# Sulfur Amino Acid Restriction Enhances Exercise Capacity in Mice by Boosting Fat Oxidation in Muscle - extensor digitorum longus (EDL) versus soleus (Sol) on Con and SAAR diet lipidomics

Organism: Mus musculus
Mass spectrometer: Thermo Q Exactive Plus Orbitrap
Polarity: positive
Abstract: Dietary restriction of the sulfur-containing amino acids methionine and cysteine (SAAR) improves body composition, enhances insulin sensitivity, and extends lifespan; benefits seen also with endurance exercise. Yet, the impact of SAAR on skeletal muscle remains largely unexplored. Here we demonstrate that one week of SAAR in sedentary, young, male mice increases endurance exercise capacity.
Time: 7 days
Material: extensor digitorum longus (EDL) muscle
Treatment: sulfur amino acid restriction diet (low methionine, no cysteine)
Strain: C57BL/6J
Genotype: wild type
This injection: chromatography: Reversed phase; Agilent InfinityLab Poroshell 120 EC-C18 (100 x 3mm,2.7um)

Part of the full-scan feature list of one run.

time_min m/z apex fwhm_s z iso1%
7.91 378.248 1.5e6 10 - -
7.91 313.274 1.5e6 28 1 21
7.91 399.178 1.2e6 8 - -
7.91 316.284 1.1e6 13 1 20
7.91 357.347 8.4e5 11 1 25
7.91 273.185 7.0e5 20 - -
7.91 305.160 5.5e5 8 - -
7.91 462.343 4.6e5 11 - -
7.91 517.256 3.7e5 14 - -
7.93 485.338 2.2e6 11 - -
7.93 695.340 2.1e6 8 1 42
7.93 647.262 1.0e6 7 1 48
7.93 420.295 9.0e5 10 - -
7.93 296.295 6.3e5 10 - -
7.93 732.547 6.2e5 10 1 47
7.93 474.358 5.9e5 18 - -
7.93 351.099 5.7e5 8 - -
7.93 411.347 4.1e5 15 - -
7.93 327.159 3.5e5 7 - -
7.93 386.232 3.2e5 7 - -
7.93 450.306 2.9e5 7 - -
7.93 287.149 2.7e5 7 - -
7.95 409.331 1.2e6 14 1 21
7.95 423.347 7.2e5 11 - -
7.95 380.258 5.2e5 11 - -
7.95 400.306 5.0e5 13 - -
7.95 405.261 2.6e5 6 - -
7.95 595.382 2.4e5 7 - -
7.98 639.366 2.2e6 7 1 39
7.98 688.520 7.5e5 13 1 44
7.98 542.322 7.0e5 20 1 28
7.98 642.343 5.1e5 10 1 47
7.98 458.384 4.4e5 43 - -
7.98 369.300 3.4e5 27 - -
7.98 291.253 3.3e5 10 - -
7.98 355.321 2.5e5 8 - -
8.00 545.343 6.6e5 20 - -
8.00 605.382 4.8e5 7 1 53
8.00 406.359 2.4e5 7 - -
8.02 301.141 1.9e6 11 1 15
8.02 496.436 1.1e6 15 1 29
8.02 454.374 8.3e5 10 - -
8.02 966.519 8.3e5 27 1 50
8.02 444.368 7.1e5 21 - -
8.02 636.387 6.3e5 24 1 40
8.02 343.203 5.9e5 8 - -
8.02 419.313 5.5e5 13 - -
8.02 318.206 5.4e5 13 - -
8.02 470.420 5.4e5 20 - -
8.02 378.264 3.3e5 8 - -
8.02 286.310 2.5e5 18 - -
8.02 502.293 2.5e5 15 - -
8.05 414.358 1.1e6 29 - -
8.05 356.279 8.8e5 8 - -
8.05 333.315 6.5e5 10 - -
8.05 574.317 5.8e5 11 1 35
8.05 391.320 3.8e5 35 - -
8.05 258.243 2.9e5 11 - -
8.05 363.220 2.9e5 8 - -
8.05 279.159 2.6e5 11 - -
8.07 644.494 1.3e6 10 1 34
8.07 351.326 8.1e5 11 - -
8.07 450.358 7.9e5 21 1 33
8.07 353.305 6.8e5 24 - -
8.07 950.524 3.8e5 28 - -
8.07 345.242 3.0e5 27 - -
8.07 568.458 2.8e5 119 - -
8.07 596.356 2.7e5 17 - -
8.07 335.258 2.6e5 48 - -
8.07 468.441 2.6e5 6 - -
8.07 321.233 2.6e5 6 - -
8.09 253.216 9.5e5 40 1 18
8.09 365.305 7.4e5 42 1 30
8.09 416.280 4.7e5 10 - -
8.09 316.227 4.0e5 8 - -
8.09 528.426 3.8e5 60 - -
8.09 329.175 3.7e5 10 - -
8.09 652.382 3.5e5 20 - -
8.09 331.263 2.7e5 52 - -
8.09 331.227 2.5e5 71 - -
8.09 584.453 2.5e5 78 - -
8.09 496.261 2.4e5 7 - -
8.12 255.211 2.1e6 13 1 23
8.12 600.468 1.8e6 11 1 31
8.12 934.530 1.3e6 41 1 49
8.12 293.208 9.9e5 45 - -
8.12 349.310 9.4e5 15 1 24
8.12 390.336 8.0e5 10 - -
8.12 410.347 6.4e5 10 - -
8.12 361.191 5.4e5 14 - -
8.12 402.336 4.7e5 8 - -
8.12 376.321 4.5e5 8 - -
8.12 467.373 3.9e5 14 - -
8.12 708.468 3.3e5 7 - -
8.12 336.290 3.3e5 14 - -
8.12 265.180 2.9e5 10 - -
8.14 502.374 2.1e6 14 1 25
8.14 367.320 1.3e6 24 1 27
8.14 311.200 7.4e5 10 - -
8.14 482.420 6.2e5 70 - -
